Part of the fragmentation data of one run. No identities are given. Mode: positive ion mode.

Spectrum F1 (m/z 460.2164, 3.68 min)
peak_mz  Int. %
299.1021  100
317.1117  52
138.0894  25
300.1019  20
286.0695  15
281.0919  10
304.0777  10
321.1065  8
126.0912  8
318.1102  8
83.0858  7
301.1062  4
124.0746  4
446.3331  3

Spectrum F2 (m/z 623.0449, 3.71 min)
peak_mz  Int. %
540.0074  100
477.9893  37
558.0146  32
475.9931  19
393.9697  15
455.9906  13
541.0110  12
415.9747  12
413.9778  12
331.9528  7
351.9604  7
457.9844  7
478.9835  7

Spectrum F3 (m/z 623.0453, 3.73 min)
peak_mz  Int. %
540.0057  100
477.9886  35
558.0176  31
475.9941  25
393.9695  20
455.9870  20
415.9694  12
541.0080  11
413.9749  11
331.9543  9
351.9581  7
289.9444  6
478.9898  5
457.9807  5
291.9368  4

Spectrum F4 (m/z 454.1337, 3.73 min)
peak_mz  Int. %
418.1037  100
436.1125  66
419.1049  26
437.1164  14
454.1280  8
390.1105  8
400.0967  6
284.0775  6
253.0614  5
391.1117  5
283.0698  4
329.0701  4
362.1080  4
364.0871  4
350.1108  4
438.1229  4
408.1116  4
420.1042  4
374.1144  3
346.1169  3
359.0880  3
306.1195  3

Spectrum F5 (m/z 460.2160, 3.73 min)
peak_mz  Int. %
299.1030  100
317.1136  70
300.1056  21
318.1160  18
126.0895  8
83.0845  5
138.0883  5
254.0990  4
319.0975  3
257.0934  3

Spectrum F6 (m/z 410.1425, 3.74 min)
peak_mz  Int. %
374.1135  100
392.1237  54
375.1141  33
393.1236  15
346.1213  6
376.1169  5
330.1223  4
349.1589  3

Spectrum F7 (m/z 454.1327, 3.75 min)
peak_mz  Int. %
418.1040  100
436.1128  62
419.1039  30
437.1133  15
364.0904  9
334.1227  7
391.1082  7
390.1068  7
299.1003  7
420.1107  6
346.0766  6
362.1076  6
388.0838  6
420.1505  6
438.1171  5
359.0918  5
273.0659  5
248.0791  5
275.0909  5
401.1157  4
241.1114  4
301.0636  4

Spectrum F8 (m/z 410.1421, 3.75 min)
peak_mz  Int. %
374.1129  100
392.1245  49
375.1175  28
393.1258  12
346.1202  8
394.1282  4
347.1246  4
367.1800  4
213.0443  4
376.1170  4
247.0316  3
346.0732  3

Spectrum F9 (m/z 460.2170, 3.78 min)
peak_mz  Int. %
299.1019  100
317.1111  73
300.1048  22
318.1147  15
281.0922  11
126.0903  7
83.0854  5
271.1082  3

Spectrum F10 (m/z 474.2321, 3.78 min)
peak_mz  Int. %
317.1099  100
299.1029  83
300.1028  15
318.1179  13
281.0982  9
460.1134  7
124.0745  5
120.0787  5
86.0947  4
271.1060  3
159.0924  3

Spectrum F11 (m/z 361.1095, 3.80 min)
peak_mz  Int. %
162.0538  100
180.0640  30
106.0640  15
134.0592  15
163.0563  8

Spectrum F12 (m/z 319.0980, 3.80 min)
peak_mz  Int. %
283.0704  100
255.0768  63
301.0823  41
227.0799  35
199.0848  22
284.0715  17
211.0847  16
171.0901  14
239.0843  14
213.0616  11
173.0714  7
120.0440  6
184.0671  6
108.0433  6
132.0455  5
157.0766  5
302.0832  5
256.0684  5
212.0662  5
210.0542  4
281.0928  4
174.0541  4

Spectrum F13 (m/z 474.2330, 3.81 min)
peak_mz  Int. %
317.1118  100
299.1018  91
300.1048  25
318.1144  21
281.0952  8
126.0931  5
83.0852  4
319.1210  3

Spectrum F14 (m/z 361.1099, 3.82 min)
peak_mz  Int. %
162.0535  100
180.0646  31
134.0583  12
106.0640  12
163.0570  9
201.0422  3

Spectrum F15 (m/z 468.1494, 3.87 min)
peak_mz  Int. %
432.1185  100
450.1273  57
433.1216  37
451.1310  29
414.1068  17
404.1252  12
452.1321  10
375.0611  9
378.1102  9
468.1437  9
430.0696  7
430.1028  7
377.0799  6
415.1165  6
297.0860  6
391.1115  6
209.0838  6
386.1107  5
224.0306  5
360.0700  5
341.3989  5
358.1266  5

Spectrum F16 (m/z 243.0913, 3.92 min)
peak_mz  Int. %
172.0864  100
198.0659  90
170.0707  72
130.0641  48
103.0533  39
145.0761  34
216.0757  19
118.0628  19
243.0881  17
200.0802  13
199.0686  12
157.0621  12
77.0370  10
173.0893  9
116.0482  8
117.0547  7
197.0803  7
105.0442  6
142.0512  5
131.0645  5
106.0478  5
146.0750  5

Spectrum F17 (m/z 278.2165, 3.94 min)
peak_mz  Int. %
121.0636  100
91.0535  25
147.0787  24
173.0956  15
58.0643  14
122.0660  12
135.0833  11
158.0717  10
159.0775  7
131.0465  6
215.1445  6
132.0562  6
174.1021  5
144.0554  5
99.0420  4
79.0552  4
133.0660  4
107.0341  4
117.0685  4
129.0717  4
168.0931  4
116.0584  3

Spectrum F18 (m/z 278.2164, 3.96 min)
peak_mz  Int. %
121.0640  100
147.0804  29
91.0531  18
58.0643  17
135.0781  11
159.0768  11
132.0563  10
107.0481  9
173.0929  8
161.1004  7
95.0437  5
122.0671  5
144.0554  5
148.0735  5
200.9258  5
103.0537  4
120.0790  4
162.0294  4
167.9252  4

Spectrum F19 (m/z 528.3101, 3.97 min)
peak_mz  Int. %
412.3234  100
510.2868  52
413.3217  33
511.2923  29
430.3302  19
353.1802  11
431.3335  11
128.0699  10
255.2152  5
371.1833  3

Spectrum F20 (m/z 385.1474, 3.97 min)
peak_mz  Int. %
349.1167  100
350.1220  30
367.1240  28
305.1308  11
265.0585  9
368.1300  8
321.1240  8
351.1253  6
244.0609  5
99.0426  5
186.0909  5
262.0714  5

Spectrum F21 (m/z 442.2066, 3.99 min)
peak_mz  Int. %
406.1776  100
424.1878  57
407.1607  26
285.0892  21
425.1889  17
299.0976  14
408.1844  14
304.1076  12
138.0919  11
240.0862  11
267.0727  10
287.0995  10
286.1001  9
388.1601  9
378.1801  9
379.1586  8
381.1722  7
320.1453  7
380.1761  7
198.0864  7
303.0975  6
226.0592  6

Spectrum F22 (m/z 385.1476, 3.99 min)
peak_mz  Int. %
349.1163  100
367.1324  23
305.1277  13
350.1206  9
265.0656  8
175.1211  6
368.1260  6
157.0954  5
239.0537  5
197.0448  4
314.2141  4

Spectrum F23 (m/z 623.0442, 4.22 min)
peak_mz  Int. %
540.0066  100
477.9889  39
558.0158  33
393.9705  19
475.9923  18
455.9875  18
415.9699  10
541.0078  10
413.9781  9
331.9507  9
351.9582  9
457.9853  7
289.9406  6
353.9541  5
287.9460  4
329.9580  4
559.0168  4

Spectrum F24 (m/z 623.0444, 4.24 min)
peak_mz  Int. %
540.0067  100
477.9890  38
558.0165  32
455.9871  19
475.9914  19
393.9700  16
415.9714  13
541.0062  12
413.9762  8
331.9521  8
351.9610  6
289.9435  5
559.0228  5

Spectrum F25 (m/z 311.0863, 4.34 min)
peak_mz  Int. %
156.0754  100
108.0433  65
92.0488  54
156.0103  27
154.0601  17
173.0572  12
141.0510  9
245.1020  8
155.0659  8
127.0486  7
157.0782  6
218.0218  6
109.0442  6
93.0525  5
65.0385  5
311.0824  5
125.0563  4
230.0767  4
124.0507  4
110.0590  4
99.0532  3

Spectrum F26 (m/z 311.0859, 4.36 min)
peak_mz  Int. %
156.0755  100
108.0431  74
92.0482  50
156.0110  24
154.0602  19
173.0585  17
65.0387  10
141.0514  10
127.0493  9
155.0662  8
218.0197  8
110.0579  7
109.0463  7
245.1043  7
157.0786  5
124.0499  5
311.0825  5
230.0798  5
126.0651  4
80.0492  4
93.0562  4
125.0569  4

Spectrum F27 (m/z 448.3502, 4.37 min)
peak_mz  Int. %
430.3303  100
431.3332  42
428.3100  15
273.2187  13
128.0688  12
161.1297  6
383.2928  6
255.2105  6
429.3192  6
432.3440  5
107.0833  5
100.0741  4
412.3180  3

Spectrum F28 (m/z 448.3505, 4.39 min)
peak_mz  Int. %
430.3316  100
431.3340  32
128.0694  16
100.0738  8
161.1316  6
273.2166  5
432.3400  5
428.3171  4
255.2133  4
140.1060  3

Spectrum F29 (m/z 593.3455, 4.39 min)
peak_mz  Int. %
344.1740  100
343.1642  62
468.2454  35
345.1758  27
469.2527  19
470.2609  13
591.3129  8
467.2359  5
195.0658  4
367.0941  4
299.1754  3
195.0351  3

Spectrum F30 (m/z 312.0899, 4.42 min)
peak_mz  Int. %
156.0755  100
156.0096  45
108.0431  33
92.0502  26
218.0224  19
245.0991  10
154.0588  8
157.0215  8
312.0860  8
155.0715  6
123.0437  6
236.0338  5
157.0773  5
127.0487  5
109.0478  5

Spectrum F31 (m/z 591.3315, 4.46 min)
peak_mz  Int. %
470.2659  100
344.1702  56
343.1642  45
345.1809  37
471.2665  25
469.2641  7
462.0169  6
468.2336  5
346.1885  4

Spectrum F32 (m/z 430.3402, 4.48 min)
peak_mz  Int. %
128.0690  100
173.1316  34
156.0995  34
161.1304  33
273.2211  31
100.0729  28
158.1160  28
428.3230  24
235.0823  23
129.0746  20
162.1343  19
229.1777  19

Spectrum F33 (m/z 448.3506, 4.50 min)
peak_mz  Int. %
430.3313  100
431.3347  31
128.0700  28
161.1312  8
273.2223  7
432.3369  6
100.0755  5
255.2111  4
140.1071  3
156.1004  3

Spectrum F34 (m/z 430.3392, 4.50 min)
peak_mz  Int. %
128.0704  100
161.1306  29
100.0728  20
255.2109  17
273.2209  17
156.0998  12
129.0692  12
268.1342  11
162.1313  10
206.0818  10
308.0059  9

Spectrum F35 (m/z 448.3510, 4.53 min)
peak_mz  Int. %
430.3307  100
431.3343  33
128.0698  25
273.2222  17
255.2085  10
161.1313  7
432.3361  5
383.2952  4
100.0749  3

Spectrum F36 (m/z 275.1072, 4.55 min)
peak_mz  Int. %
229.0980  100
257.0908  88
201.1009  46
122.0595  45
201.0643  26
186.0793  23
185.0710  19
173.1040  19
213.1015  18
230.1015  18
94.0657  15
77.0375  14
158.0822  14
214.0751  13
108.0456  13
105.0440  12
258.0947  9
93.0565  9
171.0715  8
259.0908  8
173.0728  7
143.0704  7

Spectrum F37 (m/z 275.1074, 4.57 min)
peak_mz  Int. %
229.0963  100
257.0910  84
122.0584  59
201.1013  30
213.1026  25
173.1049  18
201.0636  13
185.0719  13
158.0943  12
94.0616  12
214.0744  11
230.0972  11
184.0723  10
202.1017  10
211.0901  9
198.0853  8
123.0631  7
143.0707  7
186.0820  7
156.0802  6
213.0622  6
105.0391  6

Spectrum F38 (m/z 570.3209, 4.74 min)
peak_mz  Int. %
412.3203  100
510.2895  66
413.3234  46
394.3101  36
255.2106  35
353.1767  34
472.3423  28
365.2829  24
430.3290  21
454.3350  19
511.2885  18
463.2496  18
492.2772  15
473.3444  12
161.1323  11
395.3101  10
354.1798  10
552.3030  9
383.2979  8
366.2866  7
512.2931  7
431.3354  6

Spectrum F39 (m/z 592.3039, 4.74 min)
peak_mz  Int. %
532.2695  100
255.2091  49
533.2717  30
485.2333  22
514.2606  20
434.3053  18
416.2915  17
574.2750  16
515.2604  14
454.3298  11
412.3224  9
394.3118  9
534.2820  9
375.1558  8
387.2646  7
405.2820  7
575.2776  6
486.2404  5
435.3060  5
417.2990  5
576.2796  5
121.0619  5

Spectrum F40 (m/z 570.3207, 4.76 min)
peak_mz  Int. %
412.3199  100
510.2896  52
255.2091  35
413.3245  34
472.3419  29
353.1770  28
394.3087  27
454.3308  24
463.2526  21
365.2863  20
511.2925  19
430.3345  15
473.3455  12
395.3142  12
165.0878  10
492.2736  9
431.3327  9
383.2968  8
366.2878  8
161.0962  8
354.1822  6
553.3036  6

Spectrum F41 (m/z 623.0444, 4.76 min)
peak_mz  Int. %
540.0061  100
477.9869  25
558.0126  23
455.9863  20
475.9922  16
393.9725  15
415.9745  13
541.0126  10
413.9789  9
331.9568  8
457.9834  6
353.9550  5

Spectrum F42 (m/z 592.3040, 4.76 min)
peak_mz  Int. %
532.2703  100
485.2302  48
533.2697  46
255.2099  43
434.3014  29
514.2528  20
574.2755  19
375.1579  17
412.3234  16
515.2658  14
486.2355  13
534.2805  13
182.1192  13
394.3093  13
416.2930  12
161.0944  11
417.2772  10
164.1069  10
256.2107  10
575.2863  9
435.3027  9
405.2758  8

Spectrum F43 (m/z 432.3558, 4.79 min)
peak_mz  Int. %
414.3358  100
415.3391  38
112.0737  19
161.1346  8
416.3355  6
84.0798  5
121.1056  4
113.0788  4
273.2105  3

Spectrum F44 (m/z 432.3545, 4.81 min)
peak_mz  Int. %
414.3351  100
112.0740  41
415.3374  27
161.1294  12
273.2223  10
84.0811  7
255.2144  7
416.3352  4
113.0774  3
124.1107  3
163.1129  3

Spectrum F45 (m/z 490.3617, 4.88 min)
peak_mz  Int. %
430.3321  100
273.2186  47
161.1300  36
412.3230  33
383.2921  31
431.3331  28
255.2081  18
472.3426  17
413.3197  12
384.2943  10
147.1153  10
161.0928  9
121.0640  8
70.0645  8
162.1346  7
432.3475  7
178.1199  7
215.1794  7
473.3385  6
274.2255  6
121.1001  6
256.2142  6

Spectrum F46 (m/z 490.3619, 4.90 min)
peak_mz  Int. %
430.3312  100
273.2203  53
412.3200  37
431.3343  32
383.2924  32
161.1307  25
255.2092  20
274.2225  15
472.3387  13
413.3228  13
121.0652  8
384.2987  7
161.0941  7
473.3422  7
178.1204  7
135.0792  5
164.1036  5
432.3349  5
256.2108  5
401.3028  5
165.0881  4
162.1346  4

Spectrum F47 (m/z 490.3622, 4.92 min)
peak_mz  Int. %
430.3306  100
273.2206  61
412.3197  33
383.2954  30
431.3358  29
161.1313  25
255.2102  23
274.2237  16
472.3416  14
384.2976  12
413.3225  10
121.0637  9
256.2132  7
165.0892  6
161.0947  6
432.3369  6
473.3463  5
147.1161  4
178.1219  4
119.0847  3
156.1017  3
159.1142  3

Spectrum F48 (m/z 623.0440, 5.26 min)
peak_mz  Int. %
540.0054  100
477.9880  36
558.0170  30
455.9857  14
393.9716  14
475.9929  13
415.9716  13
413.9783  9
331.9506  8
351.9604  8
541.0132  8
457.9883  6
289.9429  5
478.9884  5

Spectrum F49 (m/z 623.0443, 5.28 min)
peak_mz  Int. %
540.0060  100
477.9883  45
558.0136  33
475.9932  24
393.9682  21
455.9844  17
415.9710  13
541.0103  10
413.9767  9
331.9495  8
351.9607  6
457.9809  6
373.9630  5
289.9395  5
478.9767  4
269.9356  4

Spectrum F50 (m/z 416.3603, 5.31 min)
peak_mz  Int. %
161.1321  100
398.3434  73
255.2089  57
273.2227  55
145.0993  24
147.1167  21
399.3392  19
256.2136  18
114.0901  17
159.1156  14
274.2220  13
173.1287  13
107.0826  11
124.1138  10
133.1015  10
148.1196  9
162.1318  9
121.0983  8
275.2262  8
111.0781  7
146.1020  7
400.3549  7

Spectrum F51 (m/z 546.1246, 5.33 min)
peak_mz  Int. %
510.0938  100
528.1042  54
511.0975  35
492.0829  34
546.1171  21
529.1043  17
493.0852  11
512.0966  7
464.0877  7
349.0821  6
331.0690  6
530.1132  6
456.0893  5
465.0958  5
482.0959  4
438.0778  3

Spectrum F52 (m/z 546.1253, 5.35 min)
peak_mz  Int. %
510.0938  100
528.1035  63
492.0823  37
511.0972  36
529.1075  22
493.0880  12
331.0712  8
464.0900  7
512.0994  5
349.0823  5
530.1092  4
482.0941  4
467.0868  4
456.0815  4
438.0701  4

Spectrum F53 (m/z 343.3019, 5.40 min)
peak_mz  Int. %
240.2324  100
109.1006  16
241.2352  15
183.1750  7
97.0998  5
113.1307  4
123.0421  4
95.0844  4

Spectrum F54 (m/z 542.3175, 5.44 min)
peak_mz  Int. %
510.0911  100
528.1022  61
492.0822  38
511.0935  19
529.1038  10
349.0846  8
456.0865  5
482.0912  5
331.0719  5
464.0870  5
329.0578  4
500.1010  4
123.0450  4
493.0861  4
485.0946  4
121.1004  3
279.1688  3

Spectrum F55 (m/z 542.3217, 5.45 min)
peak_mz  Int. %
510.0940  100
528.1024  68
492.0829  43
511.1047  20
529.1020  13
331.0716  10
467.0808  8
349.0798  6
493.0811  6
436.0979  6
508.0872  5
123.0772  5
353.2575  5
456.0878  5
357.0465  5
375.0687  4
365.0762  4
457.0800  4
438.0763  4
235.1486  4
464.0836  4
485.0995  3

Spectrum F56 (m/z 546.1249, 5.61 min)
peak_mz  Int. %
510.0952  100
528.1015  61
511.0962  45
492.0805  30
529.1074  16
464.0825  9
331.0709  9
490.2885  9
494.0980  8
123.0432  8
508.2973  7
530.1084  7
482.0959  7
467.0862  6
145.1003  6
349.0833  6
80.9466  6
214.1755  6
154.0608  5
139.0723  5
180.9830  5
338.2569  5

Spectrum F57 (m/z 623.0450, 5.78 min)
peak_mz  Int. %
540.0062  100
477.9890  37
558.0156  33
455.9877  18
475.9917  17
413.9742  16
415.9736  16
393.9701  15
541.0097  10
331.9538  9
351.9572  6
559.0295  5
289.9419  4
353.9569  4

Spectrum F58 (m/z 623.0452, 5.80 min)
peak_mz  Int. %
540.0064  100
558.0159  35
477.9897  32
393.9709  19
475.9910  18
541.0061  13
415.9721  13
413.9753  12
455.9880  10
331.9523  8
351.9574  5
269.9400  5
395.9699  4

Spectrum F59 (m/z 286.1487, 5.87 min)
peak_mz  Int. %
201.0527  100
115.0536  72
135.0443  42
143.0466  36
171.0418  12
144.0518  11
173.0580  11
116.0564  9
117.0602  7
161.0575  6
103.0517  6
202.0515  6
105.0381  5
159.0449  5
191.0253  5

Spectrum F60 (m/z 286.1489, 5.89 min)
peak_mz  Int. %
115.0529  100
201.0528  63
143.0482  49
135.0420  39
171.0422  32
116.0581  7
103.0522  6
139.0059  6
173.0590  6
69.0693  6
202.0539  4

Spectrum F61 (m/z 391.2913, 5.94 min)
peak_mz  Int. %
309.2568  100
145.1001  95
355.2635  43
199.1469  43
149.1315  33
310.2598  28
215.1777  28
147.1151  27
133.1006  27
213.1625  23
201.1622  23
159.1156  22
119.0844  21
105.0694  21
227.1787  20
107.0853  20
337.2515  19
95.0851  18
109.1000  16
121.1007  16
185.1311  16
171.1155  13

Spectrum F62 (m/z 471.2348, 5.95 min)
peak_mz  Int. %
435.2484  100
436.2522  25
413.2681  18
414.2673  14
429.2345  11
82.9441  8
447.2495  7
237.1783  5
98.0585  5
308.1534  5

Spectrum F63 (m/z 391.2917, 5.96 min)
peak_mz  Int. %
145.1002  100
309.2557  88
355.2629  46
199.1467  38
149.1317  37
213.1627  29
201.1630  29
107.0847  26
310.2613  26
133.1007  25
147.1146  25
215.1783  24
159.1167  21
185.1319  21
121.0999  21
105.0681  18
337.2499  18
319.2431  18
93.0688  17
95.0847  16
131.0842  16
119.0843  16

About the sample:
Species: Homo sapiens
Mass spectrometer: maXis
Preparation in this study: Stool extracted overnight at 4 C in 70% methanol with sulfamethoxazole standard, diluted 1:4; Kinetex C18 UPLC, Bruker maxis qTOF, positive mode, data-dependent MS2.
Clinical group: ulcerative colitis
Material: feces
Title: IBD 200 Human Fecal and Serum Samples 020520
Tags: human, fecal, IBD
Repository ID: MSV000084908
